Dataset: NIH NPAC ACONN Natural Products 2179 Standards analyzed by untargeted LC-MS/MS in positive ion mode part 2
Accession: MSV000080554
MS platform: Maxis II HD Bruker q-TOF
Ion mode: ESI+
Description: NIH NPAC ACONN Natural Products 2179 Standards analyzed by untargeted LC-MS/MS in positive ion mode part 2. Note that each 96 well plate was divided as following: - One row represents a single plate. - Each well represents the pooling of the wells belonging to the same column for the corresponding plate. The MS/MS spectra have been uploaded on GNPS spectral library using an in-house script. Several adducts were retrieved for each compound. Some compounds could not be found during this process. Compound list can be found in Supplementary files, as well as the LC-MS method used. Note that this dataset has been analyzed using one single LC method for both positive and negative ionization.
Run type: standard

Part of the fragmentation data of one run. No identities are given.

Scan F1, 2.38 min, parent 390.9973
m/e	rel_int [%]
100.969	8
134.957	23
150.986	36
151.989	8
152.967	27
164.965	12
180.997	12
182.977	11
194.972	21
196.991	17
208.992	8
212.985	19
268.994	100
269.997	8

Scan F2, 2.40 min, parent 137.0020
m/e	rel_int [%]
76.996	6
77.988	28
86.002	22
86.993	64
87.926	10
87.997	4
95.009	100
95.890	4
95.999	70
97.004	14
102.955	6
104.014	49
116.006	7
125.012	6

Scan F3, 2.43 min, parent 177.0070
m/e	rel_int [%]
76.997	6
77.987	6
86.003	34
86.998	17
95.009	100
96.007	28
97.004	15
104.015	53
105.012	12
108.994	6
116.006	17
117.004	10
118.000	9
125.011	9

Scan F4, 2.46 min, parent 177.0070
m/e	rel_int [%]
76.998	8
86.003	29
86.993	20
95.009	100
96.006	32
104.014	50
105.013	19
108.996	7
116.006	17
117.003	18
125.013	10
126.011	7
146.009	9
147.006	10

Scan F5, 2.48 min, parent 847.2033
m/e	rel_int [%]
121.029	5
163.040	12
343.062	6
361.070	34
362.077	5
459.087	15
487.083	60
488.086	13
489.093	5
505.094	100
506.100	27
507.101	5
523.105	27
524.108	7

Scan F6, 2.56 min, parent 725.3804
m/e	rel_int [%]
86.096	30
110.072	95
136.077	31
169.135	37
266.189	31
294.179	45
466.209	29
507.233	48
612.300	44
612.806	34
654.850	37
668.840	42
669.352	39
725.381	100

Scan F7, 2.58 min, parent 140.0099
m/e	rel_int [%]
78.998	34
80.994	26
88.993	12
90.988	15
97.007	93
97.998	17
99.003	100
99.110	26
110.008	12
110.108	14
117.012	27
123.976	12
124.966	40
131.994	23

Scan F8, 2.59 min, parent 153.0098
m/e	rel_int [%]
78.996	12
79.018	15
90.979	11
97.007	100
101.015	13
104.999	17
108.992	14
110.019	34
120.024	13
123.005	35
140.981	18
141.017	23
141.986	12
143.973	13

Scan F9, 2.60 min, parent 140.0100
m/e	rel_int [%]
78.997	100
80.993	65
81.017	25
90.985	16
97.007	76
99.002	55
103.972	13
106.958	20
110.009	29
111.958	17
117.014	16
122.974	21
124.967	86
127.023	16

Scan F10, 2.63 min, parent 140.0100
m/e	rel_int [%]
78.964	8
79.986	10
97.008	100
99.004	25
100.992	6
101.995	16
105.008	9
110.010	15
110.985	11
116.992	7
117.018	6
124.966	32
125.001	14
131.992	7

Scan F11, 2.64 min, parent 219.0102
m/e	rel_int [%]
99.006	5
108.960	4
119.022	4
122.985	4
129.069	3
140.995	20
143.983	30
145.982	4
150.007	9
158.953	13
159.007	100
161.993	4
201.001	4
219.011	10

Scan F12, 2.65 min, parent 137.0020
m/e	rel_int [%]
76.998	9
77.987	16
86.003	33
86.993	52
87.997	7
94.986	3
95.009	91
95.999	100
97.003	18
102.952	4
104.014	54
105.005	6
116.006	21
125.015	7
